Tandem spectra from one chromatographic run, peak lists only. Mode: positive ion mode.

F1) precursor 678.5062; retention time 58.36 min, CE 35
511.403(490); 528.432(269); 570.458(173)
576.669(240); 596.111(439); 598.196(248)
628.847(171); 660.137(999); 664.540(418)
670.113(212)

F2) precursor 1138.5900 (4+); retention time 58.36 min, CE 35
1009.093(153); 1054.621(225); 1061.745(268)
1090.028(301); 1111.755(160); 1306.832(164)
1307.573(174); 1345.323(999); 1415.324(298)
1976.953(304)

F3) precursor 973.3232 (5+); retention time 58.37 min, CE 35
934.599(139); 1140.274(80); 1918.739(319)
1923.933(74); 1939.381(999); 1946.908(202)
1951.318(160); 1961.054(172); 1962.429(81)
1996.619(424)

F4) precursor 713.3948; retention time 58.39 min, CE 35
490.599(858); 508.994(353); 572.563(276)
581.716(289); 588.231(212); 599.284(145)
615.627(280); 660.381(162); 685.433(664)
695.193(999)

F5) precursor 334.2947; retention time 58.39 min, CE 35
298.291(178); 316.342(999)

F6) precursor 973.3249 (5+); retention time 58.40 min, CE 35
1087.520(176); 1140.021(122); 1960.362(804)
1977.750(154); 1979.860(346); 1981.702(126)
1985.097(219); 1991.266(999); 1996.003(165)
1999.740(184)

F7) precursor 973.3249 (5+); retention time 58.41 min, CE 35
934.860(600); 952.341(161); 1058.947(206)
1087.729(999); 1140.737(372); 1168.459(213)
1947.737(113); 1956.657(136); 1962.371(432)
1963.316(122)

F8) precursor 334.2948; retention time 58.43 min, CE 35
298.336(148); 316.301(999)

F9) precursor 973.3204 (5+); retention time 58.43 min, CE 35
935.056(555); 952.417(309); 1087.609(937)
1140.376(454); 1168.634(530); 1940.883(507)
1977.181(496); 1984.274(435); 1986.291(999)
1998.981(461)

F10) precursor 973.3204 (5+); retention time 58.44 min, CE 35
934.767(293); 1087.666(269); 1140.319(275)
1168.419(112); 1896.508(118); 1947.054(487)
1978.946(581); 1987.210(999); 1990.877(196)
1994.071(92)

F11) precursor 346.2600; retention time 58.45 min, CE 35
206.958(197); 269.319(207); 274.916(270)
287.276(245); 292.935(523); 310.662(545)
311.301(212); 314.762(274); 328.188(999)
328.924(307)

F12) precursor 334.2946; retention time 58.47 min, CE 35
298.282(192); 316.287(999)

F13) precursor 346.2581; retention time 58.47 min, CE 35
183.123(211); 275.216(411); 277.179(209)
283.088(240); 292.773(298); 297.275(274)
311.253(779); 314.905(245); 328.129(999)
329.003(829)

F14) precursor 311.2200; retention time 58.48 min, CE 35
267.300(62); 269.759(48); 275.283(289)
283.329(75); 293.172(999); 294.326(45)

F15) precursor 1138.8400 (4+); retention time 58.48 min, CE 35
1009.565(442); 1033.730(450); 1054.959(429)
1061.996(754); 1090.200(882); 1307.731(487)
1345.241(999); 1345.874(778); 1415.315(365)
1415.974(344)

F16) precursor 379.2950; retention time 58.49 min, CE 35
362.346(999); 363.311(49)

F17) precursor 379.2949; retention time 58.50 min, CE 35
361.319(999); 362.333(47)

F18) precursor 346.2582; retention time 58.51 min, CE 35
254.991(66); 272.145(56); 275.185(128)
279.193(91); 293.247(249); 296.733(130)
310.961(999); 314.782(113); 328.284(298)
329.056(264)

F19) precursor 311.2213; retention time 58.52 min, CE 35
265.187(42); 275.277(163); 293.258(999)
294.366(54)

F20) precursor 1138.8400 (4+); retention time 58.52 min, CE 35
1033.806(391); 1054.925(378); 1061.897(624)
1090.056(377); 1111.852(293); 1307.162(362)
1307.958(342); 1345.028(471); 1345.745(999)
1415.784(396)

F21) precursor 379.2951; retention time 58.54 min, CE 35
361.338(999); 362.322(62)

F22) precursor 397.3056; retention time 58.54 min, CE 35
361.417(157); 379.277(999)

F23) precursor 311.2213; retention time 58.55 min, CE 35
211.212(50); 251.263(53); 275.155(248)
283.323(59); 293.249(999); 294.266(59)

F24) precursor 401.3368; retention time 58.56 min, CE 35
365.364(84); 383.342(999)

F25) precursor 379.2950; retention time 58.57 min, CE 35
361.310(999)

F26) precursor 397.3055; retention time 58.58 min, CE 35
361.317(157); 379.306(999)

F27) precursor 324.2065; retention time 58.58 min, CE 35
268.120(999)

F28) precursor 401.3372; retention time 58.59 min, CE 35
365.385(88); 383.400(999)

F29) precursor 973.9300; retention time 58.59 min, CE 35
636.350(149); 656.269(59); 713.125(165)
793.174(51); 870.219(128); 889.645(121)
901.696(60); 934.906(999); 936.165(388)
952.154(683)

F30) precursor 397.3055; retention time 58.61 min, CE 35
361.352(173); 379.278(999)

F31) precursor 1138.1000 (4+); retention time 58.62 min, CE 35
1054.567(261); 1061.479(218); 1089.849(303)
1307.009(242); 1345.054(634); 1415.247(259)
1966.730(999); 1985.000(391); 1997.809(269)
1999.828(328)

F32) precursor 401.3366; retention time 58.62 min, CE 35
365.296(100); 383.371(999)

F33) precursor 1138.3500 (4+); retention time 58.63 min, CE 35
1009.274(371); 1033.378(347); 1054.692(436)
1061.547(639); 1089.841(653); 1307.042(731)
1344.958(999); 1345.691(543); 1415.325(759)
1891.394(368)

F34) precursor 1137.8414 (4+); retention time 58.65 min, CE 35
1033.404(375); 1054.625(430); 1061.689(551)
1090.073(622); 1307.110(814); 1344.895(818)
1345.558(968); 1415.058(538); 1978.439(999)
1993.363(416)

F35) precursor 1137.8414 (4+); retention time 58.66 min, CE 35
1009.192(400); 1054.795(314); 1061.769(409)
1089.859(595); 1107.264(169); 1306.893(300)
1345.185(999); 1415.193(346); 1452.937(264)
1964.263(371)

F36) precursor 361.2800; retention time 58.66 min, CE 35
245.183(72); 255.081(70); 273.276(104)
290.229(264); 344.294(999)

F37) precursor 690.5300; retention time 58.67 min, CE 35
513.715(305); 536.526(197); 545.761(444)
603.207(473); 630.291(207); 637.096(418)
651.998(198); 655.625(237); 658.494(307)
672.166(999)

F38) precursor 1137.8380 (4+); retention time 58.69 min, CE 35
1008.936(120); 1033.358(192); 1061.639(269)
1089.864(126); 1306.988(123); 1345.188(473)
1414.989(173); 1962.521(999); 1973.495(326)
1995.252(105)

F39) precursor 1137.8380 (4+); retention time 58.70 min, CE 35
1009.293(266); 1033.490(382); 1061.754(407)
1089.683(284); 1111.752(215); 1307.136(466)
1345.247(999); 1415.005(336); 1942.701(213)
1977.737(265)

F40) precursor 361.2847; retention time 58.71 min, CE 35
245.243(58); 273.297(70); 290.282(157)
343.253(183); 344.392(999)

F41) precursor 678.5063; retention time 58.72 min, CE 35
438.527(275); 449.525(243); 468.236(517)
502.598(255); 602.306(337); 639.870(427)
643.481(553); 645.084(999); 660.650(633)
668.921(219)

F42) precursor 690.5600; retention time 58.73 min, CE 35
396.711(61); 458.473(243); 528.063(54)
594.891(101); 601.599(156); 602.552(89)
656.832(999); 672.281(494); 672.932(243)
681.485(202)

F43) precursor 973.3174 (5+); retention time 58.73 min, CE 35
945.785(218); 951.952(256); 1087.622(796)
1140.066(543); 1860.957(255); 1973.975(332)
1977.067(262); 1983.405(427); 1984.370(633)
1995.872(999)

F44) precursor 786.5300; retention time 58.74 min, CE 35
475.376(49); 562.623(82); 601.534(999)
631.540(81); 738.958(44); 740.968(43)
768.476(81); 771.937(101)

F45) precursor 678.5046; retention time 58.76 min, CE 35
468.258(168); 549.557(221); 564.725(234)
582.536(185); 594.279(236); 601.034(245)
635.297(420); 655.874(539); 660.626(349)
661.552(999)

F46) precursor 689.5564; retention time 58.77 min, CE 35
528.427(473); 576.687(195); 626.801(999)
642.818(292); 644.963(212); 647.245(548)
650.061(539); 658.412(532); 664.596(199)
672.442(262)

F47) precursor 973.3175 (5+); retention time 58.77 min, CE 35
934.826(425); 952.435(150); 1087.504(326)
1088.180(162); 1140.405(258); 1168.617(219)
1919.400(303); 1940.106(999); 1957.662(137)
1969.158(114)

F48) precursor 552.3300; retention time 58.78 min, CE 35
184.046(100); 403.997(48); 422.339(58)
452.339(189); 516.294(181); 534.347(999)
535.026(67)

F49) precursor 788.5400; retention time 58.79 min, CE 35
602.312(87); 603.605(999); 642.034(52)
726.294(46); 770.620(63)

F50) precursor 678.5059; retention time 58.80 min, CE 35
219.068(177); 400.058(390); 417.065(217)
537.169(226); 562.498(224); 563.387(630)
565.013(467); 642.072(859); 649.224(181)
656.999(999)

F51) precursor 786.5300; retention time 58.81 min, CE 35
462.548(67); 589.293(67); 601.503(999)
610.851(40); 715.852(48); 768.194(166)
768.862(104); 772.530(270); 776.969(88)

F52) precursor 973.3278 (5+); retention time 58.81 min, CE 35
934.776(142); 1087.577(301); 1133.297(150)
1140.040(153); 1926.976(201); 1958.437(298)
1964.704(156); 1975.580(364); 1990.228(999)
1994.677(178)

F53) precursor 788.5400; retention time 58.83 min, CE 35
603.487(999); 626.641(57); 745.803(65)
752.260(48); 756.558(48); 773.497(50)

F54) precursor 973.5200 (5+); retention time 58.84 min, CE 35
1870.670(459); 1938.405(115); 1954.064(283)
1963.905(73); 1968.390(45); 1971.942(344)
1977.583(999); 1991.925(72)

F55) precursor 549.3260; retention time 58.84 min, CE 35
402.879(104); 409.127(113); 467.445(283)
480.722(138); 494.291(229); 499.340(102)
531.384(999); 533.542(181); 538.971(166)
540.442(461)

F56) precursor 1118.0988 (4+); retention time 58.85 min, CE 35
1069.790(147); 1947.770(146); 1959.549(234)
1961.828(999); 1973.588(188); 1978.751(82)
1983.215(99); 1991.519(85); 1992.687(395)
1995.182(346)

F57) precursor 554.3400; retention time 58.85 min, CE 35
184.005(193); 518.319(104); 535.779(274)
536.403(999)

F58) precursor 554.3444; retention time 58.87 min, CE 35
184.111(104); 536.332(999)

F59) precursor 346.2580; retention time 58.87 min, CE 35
154.984(225); 172.982(999); 239.213(90)
275.253(245); 293.336(528); 297.055(51)
311.273(236); 315.050(119); 328.105(161)
329.193(117)

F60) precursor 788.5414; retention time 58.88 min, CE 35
603.591(999); 770.543(54); 772.069(109)
776.110(110)

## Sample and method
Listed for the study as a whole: food metagenome, blank sample
MS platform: LTQ-FT (Thermo Fisher Scientific)
This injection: organism: food metagenome; food: Bread
Data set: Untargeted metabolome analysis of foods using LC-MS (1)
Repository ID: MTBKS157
